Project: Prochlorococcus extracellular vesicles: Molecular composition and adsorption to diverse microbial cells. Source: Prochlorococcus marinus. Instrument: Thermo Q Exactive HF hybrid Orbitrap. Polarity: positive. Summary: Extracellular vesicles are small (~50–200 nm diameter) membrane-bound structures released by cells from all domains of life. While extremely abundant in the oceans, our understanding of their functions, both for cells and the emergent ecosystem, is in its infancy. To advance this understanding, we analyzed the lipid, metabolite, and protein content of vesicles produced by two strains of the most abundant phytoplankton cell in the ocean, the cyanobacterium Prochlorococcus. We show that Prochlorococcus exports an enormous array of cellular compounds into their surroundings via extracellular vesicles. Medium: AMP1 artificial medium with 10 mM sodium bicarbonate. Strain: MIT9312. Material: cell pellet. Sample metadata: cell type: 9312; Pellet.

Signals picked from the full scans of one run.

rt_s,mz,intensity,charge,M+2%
979,126.077,6.4e4,-,-
982,556.138,5.9e4,-,-
984,87.092,2.1e5,-,-
984,153.113,6.6e4,-,-
984,104.090,5.8e4,-,-
984,196.093,5.4e4,-,-
985,133.097,2.4e5,-,-
985,142.119,6.6e4,-,-
987,116.071,2.1e5,-,-
987,142.054,8.5e4,-,-
988,222.681,1.1e5,-,-
988,144.138,5.7e4,-,-
990,635.128,1.7e5,1,-
993,455.961,7.2e4,-,-
994,124.038,7.9e4,-,-
997,396.971,8.6e4,-,-
997,94.547,8.2e4,-,-
997,142.119,5.6e4,-,-
1000,637.127,5.8e4,-,-
1002,657.101,5.4e4,-,-
1003,614.162,2.1e5,-,-
1003,297.057,9.8e4,-,-
1003,126.077,5.9e4,-,-
1008,100.087,3.0e5,-,-
1011,113.082,6.7e4,-,-
1012,181.052,6.6e4,-,-
1013,189.135,5.9e4,-,-
1014,116.082,3.0e5,-,-
1019,142.119,5.8e4,-,-
1023,88.051,2.2e5,-,-
1024,615.156,9.6e4,-,-
1027,279.001,7.8e4,-,-
1033,132.113,1.4e5,-,-
1033,350.017,8.2e4,-,-
1042,124.044,4.5e5,-,-
1048,255.098,2.2e5,-,-
1048,120.102,8.8e4,-,-
1048,112.062,6.2e4,-,-
1050,456.959,7.6e4,-,-
1056,321.957,7.1e4,-,-
1057,257.933,1.7e5,-,-
1057,365.947,6.6e4,-,-
1057,193.065,5.4e4,-,-
1057,123.055,4.3e5,-,-
1057,156.113,6.8e4,-,-
1058,198.009,1.5e5,-,-
1061,167.047,1.2e5,-,-
1061,352.980,1.1e5,-,-
1064,410.971,7.0e4,-,-
1066,113.108,8.2e4,-,-
1066,209.026,5.8e4,-,-
1071,87.075,6.3e4,-,-
1071,158.015,6.2e4,-,-
1072,138.027,1.1e5,-,-
1072,240.986,1.0e5,-,-
1073,104.082,2.9e5,-,-
1075,225.021,6.3e5,1,-
1075,498.951,1.1e5,-,-
1075,237.954,9.9e4,-,-
1076,200.042,4.4e5,1,-
1076,238.988,3.1e5,-,-
1076,167.068,3.1e5,-,-
1077,267.976,1.3e5,-,-
1077,140.004,9.6e4,-,-
1078,183.028,6.2e5,-,-
1078,525.894,6.8e4,-,-
1078,297.976,6.0e4,-,-
1079,227.018,1.9e5,-,-
1080,241.982,6.3e4,-,-
1081,438.998,8.2e4,-,-
1081,542.941,6.2e4,-,-
1084,437.997,1.7e5,-,-
1084,254.999,6.7e4,-,-
1085,242.020,1.2e5,-,-
1087,179.997,8.3e4,-,-
1089,269.010,3.2e5,-,-
1090,241.019,4.1e5,-,-
1090,223.021,2.1e5,-,-
1090,314.997,1.8e5,-,-
1090,454.961,1.2e5,-,-
1090,439.994,8.5e4,-,-
1090,243.016,6.5e4,-,-
1091,240.022,3.9e5,-,-
1091,251.135,1.5e5,-,-
1093,191.104,7.7e4,-,-
1094,130.086,4.9e5,-,-
1094,209.075,5.6e4,-,-
1094,110.009,5.4e4,-,-
1095,84.081,1.2e5,-,-
1096,147.113,5.8e5,-,-
1096,207.992,5.6e4,-,-
1098,199.180,6.5e4,-,-
1101,289.973,5.4e4,-,-
1103,198.185,6.3e4,-,-
1104,128.093,7.7e4,-,-
1104,153.113,5.4e4,-,-
1104,395.008,6.9e4,-,-
1104,626.910,5.4e4,-,-
1105,126.078,7.8e4,-,-
1107,142.119,6.0e4,-,-
1110,206.077,1.5e5,-,-
1112,155.982,1.1e5,-,-
1112,125.045,9.3e4,-,-
1113,239.985,3.4e5,-,-
1113,169.046,1.3e5,-,-
1114,500.948,8.9e4,-,-
1114,499.952,7.9e4,-,-
1114,273.996,5.9e4,-,-
1115,647.459,9.1e4,-,-
1115,295.978,9.0e4,-,-
1117,121.076,5.6e4,-,-
1119,199.006,1.8e5,-,-
1121,99.092,1.2e5,-,-
1122,353.981,5.4e4,-,-
1131,237.081,6.8e4,-,-
1133,128.118,2.3e5,-,-
1133,87.092,2.3e5,-,-
1134,197.101,5.8e4,-,-
1135,165.064,1.9e5,-,-
1135,184.075,1.8e5,-,-
1135,238.115,1.8e5,-,-
1136,223.987,1.7e5,-,-
1136,150.051,9.2e4,-,-
1138,130.098,1.5e5,-,-
1145,193.063,1.4e5,-,-
1145,523.896,9.1e4,-,-
1145,145.108,8.6e4,-,-
1146,222.058,1.2e5,-,-
1146,94.547,7.4e4,-,-
1147,524.897,5.5e4,-,-
1150,143.048,3.0e5,-,-
1150,237.001,1.8e5,-,-
1150,165.064,1.6e5,-,-
1150,240.998,1.0e5,-,-
1150,314.002,2.0e5,-,-
1150,394.007,1.3e5,-,-
1151,201.039,5.0e5,1,-
1151,142.052,2.4e5,-,-
1151,194.059,1.9e5,-,-
1151,270.011,9.0e4,-,-
1152,152.036,1.8e5,-,-
1159,153.033,2.1e5,-,-
1159,271.008,9.7e4,-,-
1160,165.051,2.7e5,-,-
1161,163.123,6.2e4,-,-
1163,165.064,1.8e5,-,-
1163,111.079,6.0e4,-,-
1164,102.092,7.2e4,-,-
1166,253.965,2.8e5,-,-
1166,311.955,5.3e4,-,-
1167,193.057,1.3e5,-,-
1169,254.966,8.0e4,-,-
1170,210.072,9.2e4,-,-
1171,247.960,6.1e4,-,-
1173,100.025,6.2e4,-,-
1177,231.983,4.4e5,-,-
1177,496.918,6.9e4,-,-
1178,165.064,1.7e5,-,-
1179,154.990,1.1e5,-,-
1181,337.935,6.1e4,-,-
1182,284.988,8.9e4,-,-
1189,172.083,6.5e4,-,-
1190,183.078,1.5e5,-,-
1190,328.978,6.8e4,-,-
1191,104.090,5.6e4,-,-
1192,87.092,1.8e5,-,-
1194,165.064,1.6e5,-,-
1194,195.974,1.5e5,-,-
1199,189.062,1.0e5,-,-
1200,354.337,2.4e5,-,-
1200,184.037,7.1e4,-,-
1203,276.975,6.6e4,-,-
1204,232.984,1.2e5,-,-
1204,255.963,8.6e4,-,-
1208,201.973,5.6e4,-,-
1215,233.980,1.3e5,-,-
1215,259.963,1.0e5,-,-
1217,212.986,9.8e4,-,-
1220,244.033,1.7e5,-,-
1220,260.997,1.7e5,-,-
1221,348.977,8.9e4,-,-
1222,205.004,6.4e4,-,-
1226,150.077,7.0e4,-,-
1226,85.051,6.9e4,-,-
1226,340.970,5.6e4,-,-
1227,339.935,5.4e4,-,-
1229,111.067,2.5e5,-,-
1229,145.097,5.6e5,-,-
1229,143.082,3.8e5,-,-
1229,114.066,3.4e5,-,-
1229,117.066,3.3e5,-,-
1229,141.066,2.7e5,-,-
1229,131.082,2.4e5,-,-
1229,115.087,2.3e5,-,-
1229,146.092,1.8e5,-,-
1229,170.092,1.7e5,-,-
1229,127.050,1.5e5,-,-
1229,153.113,1.1e5,-,-
1229,129.102,1.0e5,-,-
1229,155.081,1.0e5,-,-
